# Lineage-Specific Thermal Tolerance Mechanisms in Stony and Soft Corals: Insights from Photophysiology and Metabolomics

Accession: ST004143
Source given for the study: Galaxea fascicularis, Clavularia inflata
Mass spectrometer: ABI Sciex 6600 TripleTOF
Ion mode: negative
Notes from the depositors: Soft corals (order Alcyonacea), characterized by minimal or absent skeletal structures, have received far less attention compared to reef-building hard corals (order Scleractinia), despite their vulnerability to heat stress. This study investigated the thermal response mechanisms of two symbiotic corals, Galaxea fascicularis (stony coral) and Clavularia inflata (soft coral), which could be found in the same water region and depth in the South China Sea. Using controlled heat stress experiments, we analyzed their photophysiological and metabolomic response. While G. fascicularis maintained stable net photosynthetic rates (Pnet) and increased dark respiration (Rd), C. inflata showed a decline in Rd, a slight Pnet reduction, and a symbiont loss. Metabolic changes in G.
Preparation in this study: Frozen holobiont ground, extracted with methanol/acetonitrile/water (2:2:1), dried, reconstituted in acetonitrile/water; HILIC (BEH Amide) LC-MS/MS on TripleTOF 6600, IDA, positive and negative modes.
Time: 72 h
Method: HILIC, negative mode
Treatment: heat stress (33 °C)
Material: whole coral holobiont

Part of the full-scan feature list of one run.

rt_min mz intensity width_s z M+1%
3.12 653.498 6.5e3 4 - -
3.12 551.379 5.8e3 4 - -
3.12 1136.825 4.7e3 3 - -
3.12 638.397 4.6e3 3 - -
3.12 344.035 4.1e3 4 - -
3.12 686.380 3.6e3 6 - -
3.12 652.452 3.4e3 3 - -
3.12 659.372 2.9e3 6 - -
3.12 391.080 2.3e3 6 - -
3.12 808.375 2.3e3 4 - -
3.12 598.398 2.0e3 6 - -
3.12 799.487 2.0e3 3 - -
3.12 256.235 1.9e3 32 - -
3.12 778.349 1.8e3 3 - -
3.12 671.343 1.8e3 3 - -
3.13 571.384 3.3e4 4 - -
3.13 710.405 2.8e4 4 1 50
3.13 1077.775 2.5e4 3 1 55
3.13 712.332 2.2e4 4 1 34
3.13 636.345 1.8e4 4 - -
3.13 726.383 1.8e4 4 - -
3.13 989.688 1.8e4 4 1 56
3.13 409.233 1.5e4 4 1 21
3.13 443.284 1.3e4 10 1 21
3.13 524.273 1.0e4 3 - -
3.13 423.284 9.9e3 4 1 20
3.13 552.581 8.6e3 4 1 26
3.13 1061.707 8.2e3 4 1 58
3.13 671.471 8.1e3 4 1 38
3.13 320.116 7.3e3 3 - -
3.13 537.325 6.7e3 4 - -
3.13 685.487 6.3e3 4 1 40
3.13 918.616 4.2e3 6 - -
3.13 566.586 3.7e3 4 1 44
3.13 304.001 3.2e3 3 - -
3.13 973.616 2.4e3 3 - -
3.13 666.365 2.4e3 4 - -
3.13 652.316 2.2e3 4 - -
3.13 405.274 2.1e3 4 - -
3.13 449.300 1.8e3 3 - -
3.14 426.104 3.3e4 6 1 17
3.14 138.055 3.2e4 4 1 7
3.14 975.637 2.2e4 3 1 40
3.14 500.274 1.9e4 4 1 25
3.14 515.072 1.2e4 3 - -
3.14 331.021 1.1e4 4 1 9
3.14 328.038 1.1e4 4 - -
3.14 200.056 9.1e3 4 - -
3.14 1075.758 5.7e3 4 - -
3.14 150.055 4.0e3 3 - -
3.14 162.022 2.9e3 3 - -
3.15 552.329 2.8e4 4 1 29
3.15 142.033 1.6e4 4 1 13
3.15 1047.731 1.3e4 3 1 48
3.15 574.314 8.6e3 3 - -
3.15 120.045 8.1e3 4 - -
3.15 1051.747 7.2e3 3 - -
3.15 753.408 6.8e3 3 1 46
3.15 283.262 6.4e3 11 - -
3.15 987.672 5.9e3 3 1 49
3.15 388.055 5.7e3 4 - -
3.15 438.069 5.3e3 5 - -
3.15 404.031 4.4e3 3 - -
3.15 638.327 4.2e3 6 - -
3.15 708.388 4.1e3 4 - -
3.15 564.361 3.7e3 4 - -
3.15 478.781 3.6e3 5 - -
3.15 420.059 3.5e3 5 - -
3.15 122.061 3.2e3 3 - -
3.15 140.034 2.8e3 4 - -
3.15 993.476 2.6e3 4 - -
3.15 108.046 2.4e3 3 - -
3.15 424.090 1.8e3 4 - -
3.16 706.433 2.6e4 4 1 41
3.16 1004.507 1.3e4 7 1 23
3.16 243.134 1.0e4 3 - -
3.16 562.304 9.5e3 5 1 45
3.16 667.281 8.2e3 5 1 41
3.16 638.296 8.1e3 4 1 30
3.16 942.516 7.0e3 7 - -
3.16 358.197 5.3e3 2 - -
3.16 973.686 4.7e3 4 - -
3.16 157.123 3.9e3 85 - -
3.16 749.340 3.3e3 3 - -
3.16 565.282 3.2e3 6 - -
3.16 233.154 2.6e3 92 - -
3.16 1058.730 2.5e3 5 - -
3.16 923.498 2.4e3 4 - -
3.16 623.323 2.3e3 5 - -
3.16 282.019 2.0e3 3 - -
3.16 878.355 1.8e3 4 - -
3.16 735.360 1.8e3 4 - -
3.16 417.219 1.7e3 6 - -
3.17 959.642 6.8e3 4 1 39
3.17 524.248 6.4e3 2 1 33
3.17 498.259 3.9e3 6 1 53
3.18 421.269 5.3e3 6 - -
3.18 639.334 2.2e3 4 - -
3.18 707.302 1.7e3 4 - -
3.19 527.345 3.1e4 4 1 26
